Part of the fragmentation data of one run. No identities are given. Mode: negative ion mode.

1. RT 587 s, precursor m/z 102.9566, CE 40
msms = [
    (83.0527,75),
    (74.9614,186),
    (59.0131,1000)
]

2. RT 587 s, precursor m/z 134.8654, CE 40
msms = [
    (134.8656,1000),
    (82.9400,20),
    (65.0141,36)
]

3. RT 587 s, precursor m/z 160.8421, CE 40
msms = [
    (160.8422,1000),
    (133.0505,54),
    (131.9856,48),
    (122.1474,49),
    (104.9862,99),
    (73.0290,50),
    (71.0135,72),
    (69.9998,35),
    (59.0133,57),
    (52.0298,42)
]

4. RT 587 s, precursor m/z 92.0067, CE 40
msms = [
    (65.0139,1000),
    (50.0029,22)
]

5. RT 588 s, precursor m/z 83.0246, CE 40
msms = [
    (83.0247,1000),
    (68.0011,18),
    (66.9587,6)
]

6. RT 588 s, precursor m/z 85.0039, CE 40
msms = [
    (85.0039,1000),
    (57.9927,48)
]

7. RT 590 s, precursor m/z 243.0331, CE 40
msms = [
    (243.0340,214),
    (174.9558,396),
    (163.0765,337),
    (148.0533,901),
    (146.9615,1000),
    (118.9664,402),
    (79.9569,307)
]

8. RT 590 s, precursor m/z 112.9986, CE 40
msms = [
    (68.9952,1000)
]

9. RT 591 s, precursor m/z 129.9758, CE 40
msms = [
    (105.9142,43),
    (61.9878,1000)
]

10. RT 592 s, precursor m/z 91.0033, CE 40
msms = [
    (70.9165,586),
    (65.0140,1000),
    (59.3491,557)
]

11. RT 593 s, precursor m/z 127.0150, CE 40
msms = [
    (127.0150,1000),
    (82.9891,607),
    (82.9455,764)
]

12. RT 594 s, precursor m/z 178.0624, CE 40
msms = [
    (150.9537,1000),
    (122.9595,757),
    (71.0135,204),
    (59.0133,663),
    (51.0491,116)
]

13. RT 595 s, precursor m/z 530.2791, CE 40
msms = [
    (388.4073,94),
    (351.0515,97),
    (252.9785,94),
    (122.9759,1000),
    (94.9809,131)
]

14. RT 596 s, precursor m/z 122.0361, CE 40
msms = [
    (122.0357,1000),
    (95.0249,609),
    (94.9801,780),
    (82.0171,502),
    (72.9623,411),
    (67.0293,539),
    (61.9877,837)
]

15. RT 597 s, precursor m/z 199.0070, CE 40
msms = [
    (199.0069,197),
    (162.8821,54),
    (142.9464,76),
    (141.0499,393),
    (137.9814,53),
    (119.0502,1000),
    (114.9514,98),
    (97.0596,285),
    (79.9567,60),
    (79.1093,55)
]

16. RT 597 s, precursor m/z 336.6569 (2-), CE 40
msms = [
    (654.8265,726),
    (498.2891,1000),
    (172.8637,693),
    (114.0564,946),
    (95.8953,605),
    (80.6567,678),
    (78.6192,667),
    (68.9075,604),
    (58.5881,581),
    (54.2962,578)
]

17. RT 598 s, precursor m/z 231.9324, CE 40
msms = [
    (204.9672,500),
    (186.9565,1000),
    (177.2099,496),
    (142.0352,388),
    (103.0583,698),
    (70.9916,346)
]

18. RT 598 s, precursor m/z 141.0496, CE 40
msms = [
    (141.0497,301),
    (97.0596,1000),
    (96.0532,26)
]

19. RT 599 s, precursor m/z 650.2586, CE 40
msms = [
    (515.2872,29),
    (514.2846,1000),
    (185.8405,23),
    (127.8300,23),
    (124.0078,78),
    (106.9809,79),
    (91.9618,21),
    (79.9571,104)
]

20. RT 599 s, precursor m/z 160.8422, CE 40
msms = [
    (160.8423,1000)
]

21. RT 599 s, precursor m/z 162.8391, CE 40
msms = [
    (162.8390,1000),
    (121.0520,9),
    (119.0504,91),
    (118.9930,7)
]

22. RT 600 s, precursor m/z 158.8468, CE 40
msms = [
    (158.8468,1000),
    (151.9515,32),
    (130.9838,136),
    (126.0798,34),
    (102.9888,199)
]

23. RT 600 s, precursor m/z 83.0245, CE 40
msms = [
    (83.0247,1000),
    (68.0010,17),
    (66.9585,7)
]

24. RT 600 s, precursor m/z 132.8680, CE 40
msms = [
    (132.8680,1000),
    (91.0301,17),
    (80.8422,17),
    (76.0285,15),
    (72.6971,16),
    (71.4912,15)
]

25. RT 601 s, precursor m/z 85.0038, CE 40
msms = [
    (85.0039,1000),
    (57.9927,62)
]

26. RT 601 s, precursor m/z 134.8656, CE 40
msms = [
    (134.8656,1000),
    (91.0312,13),
    (73.0879,13),
    (65.0139,16)
]

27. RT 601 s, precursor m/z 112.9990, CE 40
msms = [
    (68.9952,1000)
]

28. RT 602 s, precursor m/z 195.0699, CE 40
msms = [
    (195.0693,463),
    (181.0016,199),
    (137.0244,348),
    (135.0091,119),
    (130.9922,123),
    (96.9600,1000),
    (93.0342,412),
    (92.9283,126)
]

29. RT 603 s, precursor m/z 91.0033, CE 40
msms = [
    (84.6766,747),
    (74.7873,878),
    (65.0140,1000),
    (51.4913,687)
]

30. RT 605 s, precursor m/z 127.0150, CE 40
msms = [
    (124.9318,499),
    (92.0804,477),
    (90.1091,515),
    (85.0404,812),
    (83.8662,522),
    (82.9458,1000)
]

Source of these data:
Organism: Canis lupus familiaris
Instrument: Thermo Q Exactive Orbitrap
Preparation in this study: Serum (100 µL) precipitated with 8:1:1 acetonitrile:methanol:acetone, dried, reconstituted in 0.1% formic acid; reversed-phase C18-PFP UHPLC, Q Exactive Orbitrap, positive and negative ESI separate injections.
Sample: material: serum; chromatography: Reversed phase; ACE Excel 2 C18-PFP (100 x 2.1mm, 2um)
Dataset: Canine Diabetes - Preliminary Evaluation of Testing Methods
